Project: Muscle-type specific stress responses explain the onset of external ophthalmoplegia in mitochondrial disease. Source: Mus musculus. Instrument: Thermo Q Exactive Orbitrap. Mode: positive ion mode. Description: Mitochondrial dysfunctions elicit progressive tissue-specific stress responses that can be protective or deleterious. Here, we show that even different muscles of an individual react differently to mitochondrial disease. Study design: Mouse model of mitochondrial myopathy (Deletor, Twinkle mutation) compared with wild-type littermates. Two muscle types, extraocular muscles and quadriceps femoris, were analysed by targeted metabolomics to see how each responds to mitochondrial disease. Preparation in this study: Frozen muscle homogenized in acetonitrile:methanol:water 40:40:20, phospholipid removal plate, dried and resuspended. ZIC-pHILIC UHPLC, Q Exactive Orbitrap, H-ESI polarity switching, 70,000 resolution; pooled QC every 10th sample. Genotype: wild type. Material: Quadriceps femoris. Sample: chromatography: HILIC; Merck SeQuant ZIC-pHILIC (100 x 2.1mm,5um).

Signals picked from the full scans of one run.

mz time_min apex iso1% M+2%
59.073 8.90 4.7e6 - -
161.130 8.90 4.1e6 - -
278.830 8.90 3.2e6 - -
162.101 8.90 2.9e6 - -
162.107 8.92 1.8e7 - -
163.110 8.92 7.6e6 - -
162.166 8.92 3.9e6 - -
162.119 8.94 1.9e7 - -
160.139 8.94 1.2e7 - -
162.120 8.94 1.1e7 - -
162.123 8.94 5.4e6 - -
60.081 8.94 3.0e6 - -
146.118 8.96 8.9e7 7 1
279.145 8.98 3.9e6 - -
114.893 9.00 3.2e6 - -
252.805 9.02 3.1e6 - -
350.764 9.02 2.7e6 - -
357.213 9.04 4.2e7 17 2
175.108 9.04 1.1e7 10 -
79.990 9.06 2.9e6 - -
168.862 9.12 6.0e6 - -
225.116 9.12 4.5e6 - -
171.113 9.12 3.1e6 - -
262.128 9.14 1.1e7 11 1
242.795 9.14 4.1e6 - -
385.129 9.14 3.9e6 17 5
244.792 9.14 3.5e6 - -
114.893 9.16 8.9e6 - -
186.828 9.16 4.5e6 - -
188.825 9.16 3.5e6 - -
104.071 9.16 3.0e6 - -
112.896 9.17 2.7e7 - -
74.096 9.17 3.5e6 - -
262.758 9.17 3.4e6 - -
336.691 9.17 2.8e6 - -
96.928 9.19 3.5e6 - -
118.086 9.23 6.8e6 6 -
250.051 9.23 5.7e6 8 8
250.808 9.23 5.3e6 - -
121.068 9.29 6.6e7 - -
232.842 9.29 9.5e6 - -
276.832 9.29 7.0e6 - -
248.113 9.29 6.9e6 - -
316.785 9.29 2.8e6 - -
94.930 9.31 4.3e7 - -
376.788 9.31 5.0e6 - -
96.928 9.33 6.1e6 - -
83.060 9.33 4.3e6 - -
79.990 9.33 3.8e6 - -
354.997 9.35 1.3e7 - -
416.997 9.35 7.8e6 9 22
516.954 9.35 5.0e6 12 27
454.953 9.35 3.8e6 19 26
356.995 9.37 3.2e6 - -
317.041 9.39 5.3e7 11 15
170.092 9.39 2.6e7 10 -
121.068 9.41 9.2e7 - -
212.103 9.41 4.5e7 12 -
595.119 9.41 1.4e7 29 26
121.570 9.41 1.1e7 - -
241.129 9.43 1.9e9 11 1
279.085 9.43 1.4e8 11 7
285.119 9.43 9.8e7 13 1
242.127 9.43 2.5e7 - -
197.140 9.43 5.3e6 - -
96.068 9.43 5.0e6 - -
481.252 9.45 3.1e7 22 5
519.208 9.45 2.9e7 20 6
557.163 9.45 2.3e7 22 13
323.075 9.45 5.6e6 12 -
759.329 9.45 2.9e6 - -
168.113 9.50 4.5e6 - -
241.150 9.50 3.2e6 - -
224.103 9.50 3.0e6 - -
241.140 9.52 8.5e6 - -
276.192 9.56 2.8e7 14 -
120.066 9.60 4.3e7 - -
94.930 9.62 3.9e7 - -
96.928 9.62 6.1e6 - -
74.060 9.62 5.0e6 - -
233.933 9.62 4.4e6 - -
102.055 9.62 4.2e6 - -
195.977 9.62 3.5e6 - -
212.095 9.66 1.4e7 9 -
176.875 9.68 1.0e8 1 21
94.930 9.68 3.7e7 - -
232.842 9.68 9.6e6 2 28
314.787 9.68 9.6e6 3 33
250.051 9.68 7.2e6 8 7
276.832 9.68 7.2e6 - -
376.788 9.68 5.2e6 4 35
256.093 9.70 8.3e6 11 -
118.086 9.76 3.0e6 7 -
257.900 9.78 1.2e7 - -
339.846 9.78 4.2e6 - -
60.081 9.78 2.7e6 - -
296.066 9.79 5.4e7 8 6
201.934 9.79 4.5e7 2 13
364.904 9.79 1.1e7 - -
132.077 9.79 3.4e6 - -
326.948 9.81 6.3e6 - -
489.919 9.81 3.2e6 - -
258.110 9.83 4.6e8 9 1
451.963 9.83 8.6e6 8 22
108.011 9.83 3.2e6 - -
163.978 9.85 5.9e7 2 6
576.978 9.85 3.3e6 16 22
255.145 9.85 3.1e6 10 -
414.007 9.87 1.8e7 - -
132.066 9.87 9.0e6 - -
416.003 9.87 3.6e6 - -
128.018 9.89 3.0e7 - -
539.022 9.89 1.5e7 13 23
664.036 9.89 4.8e6 26 27
126.026 9.89 4.1e6 - -
288.992 9.89 3.0e6 - -
376.051 9.91 3.2e7 7 13
501.066 9.91 2.0e7 11 19
133.074 9.91 1.3e7 - -
393.077 9.91 6.1e6 7 11
108.011 9.91 5.7e6 - -
251.037 9.93 1.1e8 4 9
167.049 9.93 9.2e6 - -
626.080 9.93 8.8e6 16 23
518.093 9.93 7.6e6 13 20
132.070 9.95 1.5e7 - -
127.021 9.95 4.5e6 - -
126.022 9.97 6.7e8 0 5
132.071 9.97 2.9e7 - -
143.049 9.97 2.6e7 - -
127.025 9.97 1.5e7 - -
83.060 9.97 4.4e6 - -
545.076 9.99 3.6e6 - -
132.077 10.01 4.4e9 5 -
507.121 10.01 1.6e7 12 14
632.135 10.01 4.6e6 - -
420.061 10.01 3.3e6 - -
261.144 10.03 2.8e6 - -
132.083 10.05 2.4e7 - -
132.085 10.05 1.3e7 - -
257.091 10.05 7.8e6 - -
90.055 10.07 6.8e7 3 -
132.072 10.07 5.1e7 - -
513.176 10.07 1.5e7 - -
132.117 10.07 1.2e7 - -
215.070 10.07 5.7e6 - -
263.146 10.08 3.3e8 8 1
132.081 10.08 4.3e7 - -
132.035 10.08 9.9e6 - -
644.245 10.08 6.9e6 - -
264.143 10.08 5.4e6 - -
638.190 10.08 4.8e6 42 -
775.312 10.08 3.0e6 - -
519.230 10.10 1.7e7 17 -
132.077 10.12 4.9e9 4 -
525.285 10.12 7.6e6 - -
650.300 10.12 3.9e6 23 -
72.055 10.12 3.7e6 - -
557.186 10.12 2.9e6 - -
514.178 10.12 2.8e6 - -
133.074 10.14 5.6e7 5 -
426.116 10.14 4.5e6 - -
87.079 10.14 3.7e6 - -
551.131 10.14 3.1e6 - -
388.161 10.14 3.0e6 - -
114.066 10.16 2.0e7 - -
132.066 10.18 4.0e6 - -
295.047 10.18 2.9e6 - -
170.033 10.20 3.2e7 5 7
132.118 10.20 9.1e6 - -
132.062 10.20 4.7e6 - -
132.090 10.20 4.7e6 - -
147.076 10.22 1.0e8 - -
130.050 10.22 5.7e7 7 -
132.036 10.22 1.2e7 - -
201.934 10.22 4.7e6 - -
439.160 10.22 3.4e6 - -
88.112 10.22 3.0e6 - -
84.044 10.24 3.9e6 - -
308.091 10.28 1.5e8 10 4
346.047 10.28 2.5e7 12 10
185.032 10.28 9.9e6 - -
148.080 10.28 7.0e6 - -
84.044 10.28 4.5e6 - -
384.002 10.28 3.2e6 - -
222.988 10.28 2.9e6 - -
133.061 10.32 1.0e7 - -
94.930 10.32 3.3e6 - -
146.092 10.34 6.3e6 - -
257.124 10.36 5.5e6 12 -
74.096 10.36 4.4e6 - -
106.086 10.39 3.1e7 - -
146.092 10.39 9.4e6 8 -
110.071 10.41 3.2e6 - -
184.073 10.45 1.0e8 6 1
265.070 10.45 4.1e7 10 7
491.176 10.45 4.3e6 25 -
410.180 10.45 3.1e6 - -
148.060 10.47 4.1e7 6 -
106.086 10.47 2.3e7 6 -
